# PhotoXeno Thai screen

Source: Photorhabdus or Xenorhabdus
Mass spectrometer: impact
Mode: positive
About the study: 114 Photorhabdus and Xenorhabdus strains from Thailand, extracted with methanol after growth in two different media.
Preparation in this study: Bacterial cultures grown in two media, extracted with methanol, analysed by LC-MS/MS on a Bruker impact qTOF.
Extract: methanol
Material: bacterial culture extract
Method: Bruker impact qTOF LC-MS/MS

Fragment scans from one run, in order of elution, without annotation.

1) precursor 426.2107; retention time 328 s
No.	Product m/z	intensity
1	96.0430	14.3
2	114.0897	6.9
3	126.0542	33.5
4	136.0612	92.5
5	142.0857	10.3
6	144.0649	46.5
7	213.1607	9.3
8	236.1646	12.3
9	284.1855	10.3
10	302.1962	7.7
11	326.2434	16.4
12	348.0699	58.9
13	349.0727	6.2
14	422.2581	12.7
15	422.7609	6.6
16	423.2542	11.6
17	423.7549	7.6
18	426.2151	100.0

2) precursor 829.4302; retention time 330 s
No.	Product m/z	intensity
1	97.0288	7.3
2	133.0846	7.4
3	136.0608	27.3
4	148.0814	4.5
5	227.1798	4.0
6	250.0938	5.4
7	326.2446	8.0
8	348.0701	25.9
9	349.0737	6.9
10	379.2245	4.8
11	405.2589	4.6
12	405.7664	4.8
13	433.2564	10.5
14	453.3341	5.5
15	499.0888	4.2
16	799.4873	5.1
17	825.4848	7.3
18	829.4351	100.0

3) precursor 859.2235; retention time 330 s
No.	Product m/z	intensity
1	136.0612	75.6
2	137.0637	4.0
3	348.0702	100.0
4	349.0737	11.1
5	410.0259	4.4
6	540.0350	6.9
7	859.2285	5.0

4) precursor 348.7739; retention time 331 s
No.	Product m/z	intensity
1	100.1109	100.0
2	101.1141	5.7
3	114.0905	34.7
4	128.1063	11.6
5	142.0857	29.2
6	156.1017	8.8
7	185.1647	7.0
8	195.1491	2.9
9	199.1802	10.5
10	213.1608	7.6
11	227.1768	13.2
12	230.1973	2.7
13	244.2131	5.1
14	340.2602	16.7
15	341.2636	2.7
16	343.2815	15.4
17	344.2840	2.6
18	348.7788	12.5

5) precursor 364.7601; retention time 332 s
No.	Product m/z	intensity
1	100.1109	100.0
2	114.0906	51.7
3	118.0676	94.7
4	128.1065	15.9
5	132.0833	9.2
6	142.0857	47.5
7	156.1013	10.8
8	199.1801	13.6
9	213.1628	6.4
10	213.1963	6.5
11	227.1767	13.8
12	231.1521	17.4
13	259.1476	6.9
14	343.2826	16.2
15	354.2741	10.1
16	357.2977	44.5
17	358.3002	8.9
18	364.7636	22.8

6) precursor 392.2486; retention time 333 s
No.	Product m/z	intensity
1	112.0860	6.2
2	114.0905	8.2
3	118.0677	9.7
4	142.0862	8.1
5	159.0912	22.5
6	188.0703	27.7
7	199.1191	8.3
8	205.0970	10.0
9	213.1593	7.2
10	244.1627	13.1
11	284.2083	9.9
12	299.2135	9.1
13	300.2032	100.0
14	300.7046	33.6
15	301.2057	7.2
16	326.2438	7.3
17	329.2302	6.4
18	392.2522	37.0

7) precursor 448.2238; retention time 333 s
No.	Product m/z	intensity
1	114.0907	1.8
2	133.0848	3.1
3	142.0857	2.0
4	159.0914	2.0
5	185.1634	2.5
6	213.1611	1.9
7	274.1400	2.0
8	316.1628	4.9
9	326.2433	4.6
10	379.2445	4.7
11	379.7464	4.1
12	437.2359	3.3
13	444.1779	3.2
14	444.2649	2.1
15	445.1807	1.8
16	445.2195	3.2
17	445.7238	2.0
18	448.2283	100.0

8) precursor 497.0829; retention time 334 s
No.	Product m/z	intensity
1	259.0971	90.6
2	260.1001	12.4
3	261.0939	6.3
4	318.0545	9.6
5	325.9508	43.5
6	326.9539	6.6
7	345.0532	5.6
8	346.0510	4.1
9	361.0700	8.9
10	362.0783	12.1
11	363.0667	4.6
12	379.2449	6.6
13	383.0076	12.5
14	440.0286	7.5
15	453.0599	10.8
16	479.0753	12.9
17	495.0933	6.9
18	497.0869	100.0

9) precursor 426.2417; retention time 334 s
No.	Product m/z	intensity
1	133.0853	56.7
2	137.0228	13.5
3	142.0856	23.2
4	144.0759	34.1
5	166.0899	29.8
6	176.1061	29.3
7	177.1116	20.5
8	187.0864	26.6
9	188.1028	20.9
10	193.1334	100.0
11	210.0750	19.4
12	213.1598	18.5
13	233.0916	17.9
14	238.0704	18.5
15	326.2438	47.3
16	336.2141	23.4
17	379.2445	28.1
18	379.7473	15.6

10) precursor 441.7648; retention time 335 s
No.	Product m/z	intensity
1	114.0907	38.0
2	125.0705	24.4
3	142.0860	41.4
4	159.0920	25.1
5	188.0702	28.6
6	205.0977	35.8
7	213.1593	34.6
8	308.1629	22.8
9	326.2446	53.6
10	349.2208	26.8
11	378.7303	100.0
12	379.2429	73.7
13	379.7444	42.3
14	405.2606	42.4
15	427.2565	64.4
16	427.7577	33.6
17	433.2556	53.3
18	439.3278	29.9

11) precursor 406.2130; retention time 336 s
No.	Product m/z	intensity
1	100.1113	5.1
2	102.0665	43.1
3	111.0722	5.1
4	114.0907	5.7
5	118.0679	8.5
6	124.0799	43.5
7	133.0853	100.0
8	134.0887	4.6
9	142.0865	11.2
10	146.0929	16.3
11	155.0988	22.4
12	168.1078	4.5
13	177.1120	37.9
14	185.1645	4.5
15	199.1249	6.6
16	213.1602	4.3
17	221.1383	7.1
18	326.2441	8.6

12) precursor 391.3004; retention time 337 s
No.	Product m/z	intensity
1	100.1110	9.2
2	114.0906	41.6
3	142.0857	45.7
4	185.1649	44.4
5	186.1673	4.7
6	199.1804	10.1
7	213.1608	48.0
8	214.1642	6.5
9	227.1754	13.7
10	230.1972	6.7
11	285.2289	11.1
12	300.2024	7.8
13	326.2439	100.0
14	327.2466	18.4
15	343.2812	22.2
16	348.7781	6.2
17	378.7302	5.5
18	391.3050	28.1

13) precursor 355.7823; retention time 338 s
No.	Product m/z	intensity
1	100.1110	100.0
2	101.1149	6.5
3	114.0908	36.3
4	114.1267	4.8
5	118.0679	9.7
6	128.1062	18.2
7	142.0856	32.9
8	156.1018	14.4
9	185.1652	3.6
10	199.1799	8.3
11	213.1954	4.2
12	227.1773	8.9
13	241.1915	5.6
14	244.2141	3.3
15	340.2615	5.5
16	343.2819	12.4
17	354.2750	9.1
18	355.7862	10.1

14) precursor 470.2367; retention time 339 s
No.	Product m/z	intensity
1	99.0427	2.9
2	133.0853	7.9
3	142.0854	3.5
4	263.0531	2.5
5	308.1604	2.6
6	326.2436	5.5
7	333.0389	6.0
8	340.2564	2.5
9	348.7797	3.8
10	355.7832	2.3
11	379.2455	5.1
12	379.7472	3.4
13	438.2665	6.3
14	438.7674	4.1
15	450.7646	2.5
16	467.2346	3.9
17	467.7382	3.2
18	470.2413	100.0

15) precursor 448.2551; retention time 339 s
No.	Product m/z	intensity
1	114.0901	12.1
2	133.0849	100.0
3	142.0859	11.5
4	144.0766	56.1
5	166.0898	44.1
6	177.1114	31.4
7	185.1640	10.7
8	188.1025	31.1
9	210.1166	19.2
10	221.1390	11.8
11	232.1290	16.1
12	254.1424	14.5
13	302.1482	10.9
14	326.2447	19.7
15	379.2458	26.6
16	379.7480	11.6
17	439.2517	27.1
18	446.1921	11.1

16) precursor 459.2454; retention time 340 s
No.	Product m/z	intensity
1	113.0695	12.1
2	114.0899	11.1
3	133.0852	22.8
4	142.0857	19.5
5	177.1104	13.0
6	185.1650	16.2
7	188.0695	11.8
8	213.1598	23.2
9	286.2065	11.7
10	299.2159	10.3
11	308.1608	19.8
12	326.2433	51.1
13	379.2446	100.0
14	379.7481	34.0
15	392.2529	47.7
16	392.7561	18.9
17	435.2756	18.2
18	457.2737	11.9

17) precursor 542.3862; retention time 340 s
No.	Product m/z	intensity
1	114.0904	62.6
2	115.0928	3.9
3	133.0846	3.4
4	142.0854	59.8
5	143.0882	6.1
6	169.0976	3.7
7	185.1645	13.3
8	188.0685	3.0
9	213.1598	66.0
10	214.1637	6.3
11	275.1382	2.9
12	326.2435	100.0
13	327.2458	16.2
14	328.2155	2.6
15	379.2434	2.0
16	421.2563	11.0
17	421.7577	7.6
18	422.2608	2.0

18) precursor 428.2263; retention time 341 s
No.	Product m/z	intensity
1	102.0664	44.2
2	114.0905	9.9
3	124.0799	24.6
4	133.0853	100.0
5	142.0870	15.0
6	146.0930	10.5
7	155.0989	25.3
8	177.1120	33.8
9	185.1648	13.1
10	199.1256	8.2
11	213.1594	17.7
12	221.1383	7.8
13	298.2120	7.0
14	326.2434	32.3
15	391.3059	13.1
16	406.2661	11.2
17	406.7714	7.1
18	424.2472	8.4

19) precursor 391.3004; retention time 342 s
No.	Product m/z	intensity
1	100.1110	6.3
2	114.0904	80.2
3	115.0939	5.9
4	142.0856	100.0
5	143.0886	8.0
6	185.1647	44.0
7	213.1598	47.9
8	214.1631	6.5
9	227.1757	6.8
10	230.1977	7.6
11	255.1702	10.3
12	285.2288	11.7
13	326.2442	79.6
14	327.2472	14.4
15	340.2592	7.9
16	343.2812	28.9
17	378.7297	9.2
18	391.3047	26.3

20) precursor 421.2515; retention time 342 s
No.	Product m/z	intensity
1	114.0898	2.8
2	118.0673	3.2
3	142.0856	3.3
4	149.0223	3.0
5	159.0919	4.2
6	185.1659	2.1
7	188.0707	4.7
8	205.0966	3.0
9	213.1598	3.3
10	272.1743	2.2
11	326.2445	2.8
12	328.2161	17.6
13	328.7177	5.0
14	385.2454	7.0
15	391.7328	2.1
16	412.2504	1.9
17	413.7372	1.8
18	421.2561	100.0

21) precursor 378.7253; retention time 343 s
No.	Product m/z	intensity
1	95.0593	3.2
2	100.0748	2.7
3	114.0904	2.6
4	115.0858	3.2
5	118.0675	3.1
6	142.0857	2.8
7	159.0920	8.1
8	170.0924	3.3
9	188.0706	10.8
10	205.0969	3.9
11	220.1426	8.8
12	229.1478	28.5
13	233.1629	4.3
14	256.1662	3.0
15	285.6899	40.9
16	286.1919	12.1
17	300.2028	4.6
18	378.7297	100.0

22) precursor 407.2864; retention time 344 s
No.	Product m/z	intensity
1	100.1106	11.1
2	114.0907	57.8
3	118.0676	100.0
4	142.0856	92.8
5	174.0588	9.3
6	185.1647	55.7
7	188.0708	9.1
8	213.1601	46.6
9	217.1370	14.0
10	245.1324	13.1
11	301.2135	23.3
12	314.2184	10.2
13	326.2441	42.0
14	343.2810	22.9
15	358.2160	42.1
16	375.2540	11.4
17	400.2242	9.5
18	407.2912	27.3

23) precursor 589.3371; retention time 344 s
No.	Product m/z	intensity
1	131.0692	6.4
2	133.0853	100.0
3	155.0695	9.6
4	175.0962	6.4
5	177.1122	43.5
6	195.1224	8.1
7	199.0965	10.1
8	221.1399	6.7
9	239.1485	11.0
10	243.1219	9.2
11	283.1758	9.8
12	287.1493	13.0
13	309.1773	7.2
14	327.2016	9.9
15	331.1758	8.4
16	371.2249	7.6
17	378.7307	33.7
18	379.2316	18.3

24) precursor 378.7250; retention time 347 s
No.	Product m/z	intensity
1	95.0589	1.5
2	114.0903	1.7
3	115.0858	1.6
4	118.0674	1.8
5	159.0918	5.5
6	170.0924	1.9
7	188.0706	6.4
8	195.1488	1.6
9	205.0966	2.7
10	220.1422	5.4
11	229.1475	17.0
12	233.1631	2.8
13	256.1656	2.0
14	285.6897	30.9
15	286.1914	8.7
16	286.6927	1.9
17	300.2045	2.4
18	378.7293	100.0

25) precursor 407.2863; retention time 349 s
No.	Product m/z	intensity
1	114.0904	46.1
2	118.0675	100.0
3	142.0856	60.3
4	185.1648	13.7
5	188.0708	8.2
6	213.1600	15.3
7	217.1368	48.9
8	245.1319	21.7
9	285.2280	6.6
10	319.2116	18.6
11	326.2445	18.1
12	340.2588	6.2
13	343.2812	19.3
14	358.2157	41.8
15	359.2189	8.8
16	392.2359	15.4
17	392.7360	9.7
18	407.2913	32.7

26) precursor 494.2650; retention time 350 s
No.	Product m/z	intensity
1	102.0662	8.0
2	124.0801	6.6
3	133.0854	29.2
4	144.0776	4.1
5	155.0980	7.2
6	166.0914	3.2
7	177.1129	7.8
8	188.1037	2.9
9	199.1246	3.3
10	221.1384	5.4
11	326.2443	5.1
12	355.7866	8.5
13	404.2527	6.0
14	404.7577	3.6
15	468.7740	3.4
16	483.2752	3.7
17	492.2552	3.8
18	494.2704	100.0

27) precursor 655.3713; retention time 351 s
No.	Product m/z	intensity
1	95.0477	7.7
2	113.0590	7.8
3	133.0853	100.0
4	134.0888	7.5
5	155.0696	8.7
6	175.0967	7.0
7	177.1120	35.4
8	195.1223	7.1
9	239.1483	7.0
10	283.1759	7.6
11	287.1491	8.0
12	326.2436	28.8
13	327.2000	7.4
14	340.2595	23.0
15	439.3269	21.4
16	453.3432	30.0
17	454.3453	6.8
18	652.3420	11.5

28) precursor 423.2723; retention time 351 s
No.	Product m/z	intensity
1	114.0904	30.6
2	118.0675	85.0
3	133.0847	14.9
4	142.0857	41.3
5	159.0917	14.9
6	188.0710	18.9
7	217.1372	32.2
8	245.1307	24.7
9	304.2055	36.8
10	304.7074	22.2
11	326.2454	28.9
12	358.2166	20.6
13	397.2457	100.0
14	397.7466	77.3
15	398.2451	17.0
16	421.2401	21.5
17	421.7414	15.8
18	423.2762	27.4

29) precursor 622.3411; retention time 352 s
No.	Product m/z	intensity
1	98.9836	17.1
2	102.0534	55.2
3	133.0855	28.3
4	177.1122	16.2
5	309.1794	16.8
6	312.1565	100.0
7	326.2436	32.6
8	405.2609	54.9
9	405.7624	37.8
10	414.2675	17.4
11	430.2534	30.7
12	430.7540	19.1
13	433.2558	65.2
14	433.7563	33.1
15	435.2919	18.6
16	439.3255	16.3
17	441.7678	54.7
18	442.2706	46.7

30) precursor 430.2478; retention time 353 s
No.	Product m/z	intensity
1	112.0862	1.1
2	120.0469	1.5
3	159.0916	3.0
4	188.0706	4.6
5	205.0975	2.0
6	228.1167	1.1
7	253.1658	1.6
8	256.1116	1.3
9	273.1385	2.3
10	281.1720	2.0
11	326.2438	1.0
12	337.2124	18.1
13	337.7139	6.4
14	338.2144	1.9
15	358.2268	1.1
16	397.2454	1.1
17	413.2773	4.1
18	430.2523	100.0

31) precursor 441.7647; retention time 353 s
No.	Product m/z	intensity
1	150.0908	7.4
2	159.0919	7.7
3	188.0705	10.0
4	205.0975	5.5
5	305.2131	27.7
6	305.7144	9.0
7	329.2154	7.8
8	398.2532	100.0
9	398.7544	47.2
10	399.2559	12.4
11	405.2611	39.6
12	405.7624	18.3
13	422.2549	74.0
14	422.7564	34.5
15	423.2562	13.3
16	427.2549	5.7
17	433.2559	28.8
18	433.7571	13.6

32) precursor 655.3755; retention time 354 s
No.	Product m/z	intensity
1	113.0590	6.8
2	131.0698	8.4
3	133.0852	100.0
4	134.0882	7.0
5	155.0694	7.3
6	177.1118	32.9
7	195.1225	6.6
8	221.1381	7.9
9	239.1485	7.3
10	243.1223	7.2
11	283.1751	9.3
12	287.1491	6.7
13	326.2433	13.6
14	327.2023	6.8
15	340.2589	27.3
16	422.2538	7.1
17	453.3426	31.2
18	454.3460	7.8

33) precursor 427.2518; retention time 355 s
No.	Product m/z	intensity
1	109.0755	5.5
2	118.0672	6.1
3	120.0469	8.2
4	159.0920	14.3
5	188.0703	21.3
6	205.0972	12.4
7	228.1172	4.7
8	253.1660	8.0
9	256.1115	8.1
10	272.1660	5.0
11	273.1375	12.6
12	281.1712	12.3
13	314.2095	4.6
14	326.2433	8.9
15	337.2128	100.0
16	337.7136	40.3
17	338.2141	9.2
18	358.2259	4.7

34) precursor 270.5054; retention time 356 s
No.	Product m/z	intensity
1	100.0743	12.2
2	101.0016	74.3
3	107.0479	35.9
4	126.1025	18.6
5	130.0645	36.8
6	141.0716	11.3
7	152.0138	11.7
8	159.0885	22.6
9	169.0869	17.9
10	188.0705	22.2
11	191.0680	100.0
12	193.1337	13.5
13	194.9893	14.5
14	197.1271	27.4
15	225.1202	12.0
16	231.0685	39.8
17	233.1167	23.1
18	251.1776	15.0

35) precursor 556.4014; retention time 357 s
No.	Product m/z	intensity
1	100.1109	17.0
2	114.0907	66.8
3	115.0933	7.7
4	133.0851	14.0
5	142.0860	74.2
6	177.1130	6.6
7	185.1649	16.0
8	213.1595	78.1
9	214.1637	8.0
10	227.1744	8.1
11	231.1700	3.8
12	326.2439	100.0
13	327.2469	17.8
14	340.2585	23.5
15	341.2628	5.9
16	400.2229	4.6
17	405.2619	5.1
18	439.3295	9.5

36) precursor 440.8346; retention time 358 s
No.	Product m/z	intensity
1	114.0901	8.5
2	142.0855	12.5
3	185.1646	21.1
4	213.1595	29.9
5	230.1975	4.7
6	305.2135	6.0
7	326.2436	100.0
8	327.2466	16.0
9	334.7623	7.6
10	398.2536	25.7
11	398.7549	10.3
12	405.2613	5.9
13	422.2545	25.2
14	422.7560	11.8
15	423.2574	4.7
16	433.2564	3.5
17	439.3279	6.8
18	440.8394	6.4

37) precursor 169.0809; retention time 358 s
No.	Product m/z	intensity
1	95.0469	3.2
2	95.0836	6.4
3	98.0347	14.1
4	99.0415	6.8
5	103.0529	7.0
6	105.0685	18.4
7	106.0730	2.5
8	108.0187	4.2
9	109.0280	4.9
10	109.0630	2.5
11	111.0433	4.2
12	113.0224	5.9
13	123.0433	2.8
14	123.0797	2.3
15	126.0303	100.0
16	127.0377	31.5
17	128.0415	2.3
18	133.0639	3.1

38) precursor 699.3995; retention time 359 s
No.	Product m/z	intensity
1	111.0429	5.1
2	113.0583	5.6
3	131.0696	8.0
4	133.0852	100.0
5	134.0887	5.6
6	155.0704	5.6
7	175.0970	6.9
8	177.1122	38.0
9	195.1222	5.7
10	199.0958	4.8
11	221.1384	9.3
12	239.1483	5.8
13	243.1223	6.0
14	283.1754	8.4
15	287.1490	5.1
16	327.2024	6.3
17	331.1744	5.8
18	371.2276	5.3

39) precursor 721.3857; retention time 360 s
No.	Product m/z	intensity
1	111.0432	3.1
2	131.0692	3.0
3	133.0851	37.3
4	134.0889	2.9
5	155.0697	2.9
6	175.0959	2.6
7	177.1122	16.0
8	199.0956	2.7
9	221.1391	3.0
10	243.1229	2.3
11	283.1750	2.7
12	331.1743	2.2
13	710.3976	3.4
14	710.9021	2.9
15	718.3813	5.7
16	718.8948	4.0
17	719.4113	2.7
18	721.3893	100.0

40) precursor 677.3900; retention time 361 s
No.	Product m/z	intensity
1	110.0585	10.7
2	111.0442	5.1
3	131.0685	6.2
4	133.0851	88.8
5	134.0885	7.3
6	146.0804	100.0
7	147.0842	4.9
8	155.0707	5.9
9	177.1124	37.5
10	178.1143	5.3
11	195.1223	5.1
12	221.1381	5.9
13	228.1594	5.2
14	239.1494	8.3
15	289.2124	6.9
16	326.2457	5.7
17	371.2283	7.0
18	388.2125	5.7

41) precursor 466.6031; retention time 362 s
No.	Product m/z	intensity
1	110.0594	13.8
2	133.0852	100.0
3	146.0805	93.5
4	177.1122	40.9
5	239.1496	9.5
6	283.1752	8.8
7	326.2444	13.1
8	327.2010	9.3
9	371.2287	8.4
10	379.2445	20.2
11	388.2119	10.3
12	392.2343	19.4
13	398.2542	16.8
14	398.7525	11.4
15	405.2619	14.5
16	422.2552	42.0
17	422.7559	17.9
18	444.2495	9.9

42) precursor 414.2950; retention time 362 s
No.	Product m/z	intensity
1	100.1108	6.0
2	114.0903	9.2
3	118.0676	18.8
4	134.0265	9.9
5	142.0856	12.5
6	157.0643	100.0
7	158.0681	13.2
8	159.0913	6.6
9	188.0708	7.0
10	300.2027	13.6
11	300.7052	6.8
12	391.2448	6.5
13	392.2531	20.8
14	392.7557	8.2
15	393.2434	50.5
16	393.7445	31.2
17	394.2460	7.0
18	414.2973	5.7

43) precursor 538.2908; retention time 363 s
No.	Product m/z	intensity
1	102.0663	20.1
2	124.0802	16.9
3	131.0685	4.9
4	133.0851	100.0
5	146.0923	14.8
6	155.0984	25.6
7	168.1070	4.6
8	175.0969	4.8
9	177.1124	46.2
10	199.1248	12.6
11	221.1377	23.0
12	265.1655	5.0
13	379.2462	6.3
14	379.7465	6.0
15	421.2751	4.2
16	496.7738	4.9
17	517.9401	4.5
18	538.2919	8.7

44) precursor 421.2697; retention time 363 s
No.	Product m/z	intensity
1	102.0902	1.6
2	109.0747	1.0
3	112.0858	1.0
4	126.1019	1.5
5	129.1011	1.0
6	149.0226	1.8
7	159.0914	2.8
8	188.0703	3.4
9	205.0966	2.3
10	238.1544	1.5
11	253.1659	1.2
12	255.1815	2.5
13	263.1880	1.1
14	272.1937	2.1
15	328.2342	20.4
16	328.7359	6.6
17	329.2379	1.3
18	421.2740	100.0

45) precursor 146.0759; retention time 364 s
No.	Product m/z	intensity
1	96.0440	9.2
2	100.0005	8.8
3	103.0532	100.0
4	105.0422	7.4
5	106.0620	7.7
6	112.9527	5.6
7	117.0561	30.6
8	117.0705	16.6
9	118.0646	12.3
10	118.9176	7.0
11	119.0855	12.3
12	120.0839	14.4
13	121.0312	6.7
14	122.0826	6.7
15	127.0461	9.9
16	131.0500	10.2
17	131.0858	10.2
18	132.0560	7.0

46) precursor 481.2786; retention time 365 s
No.	Product m/z	intensity
1	133.0854	100.0
2	146.0808	6.6
3	177.1120	38.5
4	195.1216	8.8
5	221.1382	9.1
6	239.1480	9.2
7	283.1766	10.3
8	285.1448	6.7
9	326.2440	8.8
10	327.1989	7.0
11	371.2318	7.0
12	379.2453	9.6
13	415.2528	10.9
14	477.2736	46.2
15	477.7733	58.5
16	478.2758	26.4
17	478.7809	9.4
18	481.2794	13.1

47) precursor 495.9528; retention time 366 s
No.	Product m/z	intensity
1	111.0431	5.2
2	131.0697	5.5
3	133.0853	100.0
4	134.0882	5.9
5	155.0696	6.4
6	177.1119	39.7
7	195.1225	7.7
8	221.1384	10.0
9	239.1501	6.3
10	265.1645	4.9
11	283.1747	7.7
12	327.2018	6.5
13	371.2272	6.4
14	415.2525	5.4
15	491.8373	9.1
16	492.3393	14.1
17	492.8375	4.7
18	495.9584	11.8

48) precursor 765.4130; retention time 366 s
No.	Product m/z	intensity
1	113.0586	2.9
2	133.0851	49.5
3	146.0809	5.8
4	175.0972	3.5
5	177.1120	15.0
6	221.1384	4.0
7	239.1495	2.4
8	243.1225	2.6
9	283.1757	2.9
10	327.2009	2.9
11	404.2524	9.6
12	404.7544	3.5
13	754.4246	3.8
14	754.9242	2.5
15	762.4073	2.5
16	762.9341	4.8
17	763.4365	2.5
18	765.4149	100.0

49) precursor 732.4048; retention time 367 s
No.	Product m/z	intensity
1	133.0854	86.2
2	146.0806	100.0
3	147.0811	22.4
4	177.1117	18.9
5	199.1454	11.9
6	221.1383	8.3
7	238.0690	10.1
8	326.2429	13.5
9	331.1772	10.7
10	335.7470	46.0
11	336.2470	15.9
12	349.1831	13.8
13	404.2543	47.6
14	404.7539	22.8
15	437.2365	10.9
16	439.3230	10.7
17	440.3324	12.8
18	732.4142	12.7

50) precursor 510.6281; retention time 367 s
No.	Product m/z	intensity
1	111.0426	4.6
2	113.0588	4.6
3	131.0696	7.5
4	133.0852	100.0
5	134.0887	6.3
6	155.0701	4.7
7	155.0979	4.5
8	175.0965	4.5
9	177.1119	37.0
10	195.1221	7.4
11	199.0974	4.6
12	221.1384	12.2
13	239.1483	9.4
14	283.1750	6.9
15	327.2013	6.0
16	371.2276	5.8
17	404.2531	4.7
18	415.2535	5.7

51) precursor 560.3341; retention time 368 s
No.	Product m/z	intensity
1	110.0592	17.7
2	114.0901	13.3
3	124.0792	13.0
4	133.0854	74.6
5	142.0861	29.1
6	146.0807	100.0
7	155.0983	23.7
8	177.1124	32.7
9	213.1591	14.6
10	214.1630	11.6
11	221.1393	19.4
12	312.2259	16.2
13	326.2432	40.1
14	327.2461	17.2
15	340.2579	17.6
16	404.2543	99.6
17	404.7548	66.2
18	405.2582	17.3

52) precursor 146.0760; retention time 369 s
No.	Product m/z	intensity
1	96.0427	29.2
2	98.0593	37.1
3	99.0095	10.4
4	99.0685	18.6
5	100.0743	100.0
6	103.0043	9.1
7	103.0531	61.6
8	104.0540	17.6
9	107.0480	41.2
10	110.0587	84.6
11	111.0429	31.8
12	111.0619	21.1
13	112.0473	8.5
14	115.0541	8.2
15	117.0661	13.8
16	118.0729	7.9
17	128.0689	11.6
18	131.0457	20.8

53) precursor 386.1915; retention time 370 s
No.	Product m/z	intensity
1	110.0590	100.0
2	111.0429	9.3
3	111.0623	6.3
4	119.0848	2.4
5	128.0698	6.3
6	146.0806	63.8
7	147.0824	5.7
8	163.0755	2.8
9	212.0830	2.6
10	213.0902	2.1
11	241.1222	16.1
12	242.1255	2.3

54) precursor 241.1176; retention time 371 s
No.	Product m/z	intensity
1	103.0529	22.1
2	105.0693	14.4
3	107.0480	51.5
4	123.0428	16.8
5	135.0435	41.1
6	135.0790	15.1
7	152.0610	23.1
8	163.0755	26.8
9	165.0698	40.4
10	167.0855	27.9
11	183.0805	15.8
12	194.0723	17.4
13	195.0794	14.3
14	197.0594	14.6
15	211.0748	49.7
16	212.0827	100.0
17	213.0887	27.3
18	241.1215	14.6

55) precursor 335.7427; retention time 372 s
No.	Product m/z	intensity
1	114.0904	45.3
2	129.1012	34.3
3	130.0856	41.6
4	142.0861	38.3
5	147.0812	19.7
6	147.1130	48.8
7	149.0701	45.5
8	171.1490	100.0
9	185.1646	69.7
10	199.1443	33.3
11	213.1589	67.6
12	259.1436	32.8
13	260.1977	66.2
14	261.1981	19.2
15	284.1391	26.6
16	312.2266	15.5
17	326.2462	17.3
18	332.1414	13.7

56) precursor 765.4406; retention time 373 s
No.	Product m/z	intensity
1	110.0590	14.7
2	111.0432	6.4
3	131.0689	8.2
4	133.0853	43.7
5	146.0810	100.0
6	147.0811	7.8
7	177.1133	17.4
8	221.1389	11.4
9	225.0889	5.6
10	239.1524	7.8
11	241.1263	9.4
12	272.1523	6.7
13	331.1710	6.7
14	332.6551	15.1
15	333.1595	6.5
16	341.1683	8.8
17	386.1950	9.5
18	576.9673	5.6

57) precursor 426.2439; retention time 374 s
No.	Product m/z	intensity
1	112.0860	3.3
2	133.0852	4.1
3	157.0643	5.0
4	159.0920	7.7
5	188.0705	10.6
6	205.0970	5.6
7	265.1298	9.2
8	277.1672	2.8
9	311.2127	16.3
10	311.7144	4.8
11	333.2081	20.3
12	333.7091	7.4
13	398.2523	4.0
14	398.7539	3.0
15	404.2533	48.8
16	404.7548	20.5
17	405.2552	5.5
18	426.2478	100.0

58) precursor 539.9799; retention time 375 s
No.	Product m/z	intensity
1	113.0595	4.0
2	133.0852	100.0
3	134.0884	6.7
4	155.0977	5.7
5	175.0961	5.1
6	177.1120	42.1
7	195.1219	5.9
8	199.0964	4.6
9	221.1387	10.5
10	239.1488	9.1
11	265.1643	5.9
12	283.1750	8.0
13	327.2012	7.0
14	371.2273	6.5
15	415.2524	6.5
16	459.2793	5.7
17	503.3051	4.2
18	539.9851	11.4

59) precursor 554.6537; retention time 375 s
No.	Product m/z	intensity
1	131.0695	7.6
2	133.0853	100.0
3	134.0882	6.3
4	155.0983	4.9
5	175.0971	5.0
6	177.1120	41.1
7	195.1232	4.4
8	221.1381	11.6
9	239.1487	5.4
10	283.1756	6.5
11	327.2012	6.0
12	371.2284	5.5
13	415.2525	6.0
14	426.2471	4.7
15	426.7493	5.2
16	459.2801	4.4
17	503.3070	4.5
18	554.6589	15.0

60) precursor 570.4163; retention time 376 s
No.	Product m/z	intensity
1	99.0426	2.6
2	111.0427	2.7
3	114.0907	3.8
4	133.0853	24.5
5	142.0859	7.4
6	147.0801	4.4
7	177.1124	6.8
8	185.1648	11.5
9	196.1333	6.8
10	213.1597	23.4
11	214.1622	2.6
12	245.1864	3.0
13	326.2436	100.0
14	327.2467	16.1
15	340.2594	2.6
16	358.2702	3.0
17	439.3273	25.3
18	440.3306	6.3
